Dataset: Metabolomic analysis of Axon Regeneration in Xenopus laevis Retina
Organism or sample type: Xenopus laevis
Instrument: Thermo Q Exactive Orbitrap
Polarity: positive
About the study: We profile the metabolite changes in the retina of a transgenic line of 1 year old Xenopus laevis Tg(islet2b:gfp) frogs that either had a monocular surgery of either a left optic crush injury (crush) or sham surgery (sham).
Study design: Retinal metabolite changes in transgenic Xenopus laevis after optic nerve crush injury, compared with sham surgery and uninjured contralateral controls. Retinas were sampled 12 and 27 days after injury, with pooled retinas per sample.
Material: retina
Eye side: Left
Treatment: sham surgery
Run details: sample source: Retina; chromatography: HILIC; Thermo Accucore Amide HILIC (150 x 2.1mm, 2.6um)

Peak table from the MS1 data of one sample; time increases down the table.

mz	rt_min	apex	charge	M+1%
167.0634	3.12	2.9e5	-	-
118.1227	3.12	2.9e5	-	-
664.4613	3.12	2.8e5	-	-
346.3095	3.12	2.7e5	1	30
277.1134	3.12	2.7e5	1	22
273.1665	3.12	2.7e5	1	15
139.1227	3.12	2.6e5	-	-
217.1042	3.12	2.6e5	-	-
344.2270	3.12	2.6e5	1	12
296.2941	3.12	2.5e5	-	-
532.3830	3.12	2.5e5	1	32
159.0274	3.12	2.5e5	-	-
130.1589	3.12	2.5e5	-	-
852.5515	3.12	2.4e5	1	61
854.5674	3.12	2.4e5	1	45
169.1331	3.12	2.4e5	-	-
146.9800	3.12	2.3e5	-	-
388.2529	3.12	2.3e5	1	17
118.0863	3.12	2.2e5	-	-
597.3384	3.12	2.1e5	1	42
708.4873	3.12	2.0e5	-	-
300.2009	3.12	2.0e5	-	-
279.0832	3.12	2.0e5	-	-
153.1383	3.12	1.9e5	-	-
476.3053	3.12	1.9e5	1	26
175.0013	3.12	1.9e5	-	-
224.1752	3.12	1.9e5	-	-
641.3646	3.12	1.8e5	1	40
828.5501	3.12	1.8e5	1	52
129.1021	3.12	1.8e5	-	-
488.3569	3.12	1.7e5	-	-
312.2888	3.12	1.7e5	-	-
685.3908	3.12	1.6e5	1	36
172.1189	3.12	1.6e5	-	-
239.2242	3.12	1.6e5	1	19
371.0913	3.12	1.5e5	1	19
226.9509	3.12	1.5e5	-	-
261.1302	3.12	1.4e5	-	-
856.5825	3.12	1.4e5	1	54
133.0758	3.12	1.4e5	-	-
